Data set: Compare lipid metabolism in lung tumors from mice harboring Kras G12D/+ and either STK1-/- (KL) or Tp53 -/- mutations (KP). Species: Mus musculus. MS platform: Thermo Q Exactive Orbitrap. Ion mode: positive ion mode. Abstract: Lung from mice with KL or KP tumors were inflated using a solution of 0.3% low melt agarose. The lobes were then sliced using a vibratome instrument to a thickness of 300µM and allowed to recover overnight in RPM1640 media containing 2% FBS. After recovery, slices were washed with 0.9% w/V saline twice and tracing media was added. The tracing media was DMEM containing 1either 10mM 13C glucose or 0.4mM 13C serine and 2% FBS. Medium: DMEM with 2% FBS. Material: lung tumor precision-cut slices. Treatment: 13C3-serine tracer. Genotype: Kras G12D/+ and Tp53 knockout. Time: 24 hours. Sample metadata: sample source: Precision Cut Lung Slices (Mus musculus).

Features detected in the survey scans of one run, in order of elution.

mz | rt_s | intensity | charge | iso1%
787.669 | 922 | 8.5e5 | - | -
631.621 | 922 | 8.3e5 | - | -
787.604 | 922 | 8.3e5 | - | -
922.698 | 922 | 7.1e5 | 1 | 40
927.776 | 922 | 6.9e5 | - | -
847.678 | 922 | 6.6e5 | - | -
730.538 | 922 | 6.2e5 | - | -
744.553 | 922 | 5.4e5 | - | -
832.775 | 922 | 4.5e6 | 1 | 59
866.723 | 922 | 3.4e6 | 1 | 63
869.733 | 922 | 3.3e6 | 1 | 62
934.821 | 922 | 1.2e6 | 1 | 65
634.650 | 923 | 3.7e6 | - | -
656.582 | 923 | 2.2e6 | 1 | 45
605.548 | 923 | 3.8e6 | 1 | 33
1679.113 | 924 | 1.2e6 | 1 | 104
708.665 | 924 | 8.3e5 | 1 | 41
624.592 | 925 | 6.9e5 | - | -
702.675 | 926 | 2.4e6 | 1 | 54
669.622 | 926 | 7.8e5 | - | -
834.718 | 926 | 5.9e5 | - | -
684.664 | 927 | 1.4e6 | 1 | 50
942.754 | 927 | 5.9e6 | 1 | 77
909.809 | 927 | 6.1e5 | - | -
575.503 | 928 | 2.2e6 | - | -
1475.995 | 928 | 1.1e6 | - | -
676.625 | 928 | 1.0e6 | 1 | 52
834.780 | 928 | 8.1e5 | - | -
668.618 | 928 | 2.2e6 | - | -
636.655 | 928 | 1.8e6 | 1 | 47
1493.021 | 928 | 1.5e6 | 1 | 79
914.816 | 928 | 1.1e6 | - | -
883.823 | 928 | 9.3e5 | - | -
902.746 | 928 | 5.8e5 | - | -
675.645 | 929 | 2.8e6 | - | -
676.648 | 929 | 2.1e6 | 1 | 37
946.727 | 929 | 1.8e6 | 1 | 54
1427.986 | 929 | 1.6e6 | 1 | 33
908.805 | 929 | 1.5e6 | - | -
633.581 | 929 | 1.3e6 | 1 | 46
